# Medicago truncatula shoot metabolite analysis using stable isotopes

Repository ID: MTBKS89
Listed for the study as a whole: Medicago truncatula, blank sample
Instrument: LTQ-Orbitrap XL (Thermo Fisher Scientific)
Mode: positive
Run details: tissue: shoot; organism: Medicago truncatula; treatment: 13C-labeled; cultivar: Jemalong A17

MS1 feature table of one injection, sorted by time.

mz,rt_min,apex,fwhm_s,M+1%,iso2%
1142.678,30.25,2.3e5,14,-,-
1141.674,30.25,2.0e5,14,-,-
575.276,30.25,1.9e5,10,-,-
576.279,30.25,1.8e5,12,-,-
574.272,30.25,1.6e5,10,-,-
753.411,30.25,1.4e5,12,-,-
1140.671,30.25,1.4e5,14,-,-
577.282,30.25,1.4e5,10,51,-
573.269,30.25,1.3e5,10,-,-
781.442,30.29,2.7e5,9,77,67
997.650,30.29,2.1e5,12,-,-
519.752,30.29,1.9e5,12,49,-
780.439,30.29,1.9e5,12,-,-
996.647,30.29,1.7e5,12,-,-
995.644,30.29,1.3e5,12,-,-
754.415,30.29,1.2e5,12,-,-
999.657,30.33,2.5e5,12,95,93
998.653,30.33,2.4e5,12,-,-
981.504,30.33,2.3e5,12,52,-
106.614,30.33,2.3e5,9,-,-
797.438,30.33,1.5e5,12,-,-
435.274,30.36,4.5e5,12,-,-
436.277,30.36,4.0e5,12,-,-
434.271,30.36,3.8e5,12,-,-
433.267,30.36,2.9e5,12,-,-
437.281,30.36,2.8e5,12,-,-
432.264,30.36,1.6e5,12,-,-
825.469,30.36,1.5e5,12,79,63
438.284,30.36,1.5e5,12,-,-
798.441,30.36,1.4e5,12,80,44
824.465,30.36,1.2e5,12,-,-
403.247,30.40,5.5e5,9,-,-
404.250,30.40,5.1e5,9,-,-
402.244,30.40,4.1e5,9,-,-
405.254,30.40,3.0e5,9,-,-
401.240,30.40,2.6e5,12,-,-
400.237,30.40,1.7e5,9,-,-
399.234,30.40,1.2e5,9,-,-
463.268,30.48,2.6e5,9,-,-
462.265,30.48,2.3e5,12,-,-
464.272,30.48,2.2e5,12,-,-
461.262,30.48,1.4e5,12,-,-
465.275,30.48,1.3e5,12,-,-
883.474,30.52,5.5e5,17,76,62
882.471,30.52,4.8e5,17,-,-
839.448,30.52,2.0e5,16,-,-
840.451,30.52,1.9e5,14,79,41
838.445,30.52,1.8e5,16,-,-
855.443,30.52,1.4e5,17,76,63
854.440,30.52,1.3e5,17,-,-
167.013,30.56,5.2e5,57,-,-
102.128,30.56,4.5e5,36,6,-
927.500,30.60,4.5e5,17,75,64
926.497,30.60,3.8e5,17,-,-
899.469,30.60,1.2e5,17,78,65
449.253,30.68,2.1e5,10,-,-
450.257,30.68,2.1e5,10,-,-
448.250,30.68,1.8e5,10,-,-
451.260,30.68,1.5e5,10,-,-
447.246,30.68,1.3e5,10,-,-
971.527,30.72,1.4e5,17,76,68
435.274,30.76,5.8e5,9,-,-
434.271,30.76,5.0e5,9,-,-
436.277,30.76,4.5e5,9,-,-
433.267,30.76,3.6e5,9,-,-
437.281,30.76,2.8e5,12,45,-
432.264,30.76,2.2e5,9,-,-
431.260,30.76,1.4e5,9,-,-
463.305,30.76,1.3e5,9,-,-
464.309,30.76,1.3e5,12,-,-
462.302,30.76,1.2e5,12,-,-
125.986,30.91,3.2e5,137,-,-
930.507,31.03,1.8e5,10,59,25
994.613,31.12,2.0e5,10,89,68
993.610,31.12,1.7e5,10,-,-
992.606,31.12,1.6e5,12,-,-
991.603,31.12,1.2e5,10,-,-
334.223,31.16,1.3e5,42,-,-
507.322,31.31,6.3e5,11,12,-
474.274,31.31,6.2e5,11,-,-
473.271,31.31,3.5e5,11,-,-
482.239,31.31,3.4e5,11,-,-
483.243,31.31,3.2e5,11,-,-
481.236,31.31,2.9e5,11,-,-
480.233,31.31,2.0e5,11,-,-
501.302,31.31,2.0e5,11,-,-
472.267,31.31,1.5e5,11,-,-
479.230,31.31,1.3e5,11,-,-
503.309,31.35,6.4e5,11,-,-
502.305,31.35,3.9e5,11,-,-
484.246,31.35,1.8e5,11,-,-
957.507,31.57,1.3e5,11,55,-
480.233,31.63,5.5e5,11,-,-
501.302,31.63,5.4e5,9,-,-
484.246,31.63,4.8e5,11,8,-
472.267,31.63,3.8e5,11,-,-
479.230,31.63,3.2e5,11,-,-
500.299,31.63,2.5e5,11,-,-
936.535,31.63,2.3e5,9,94,73
935.531,31.63,2.3e5,7,-,-
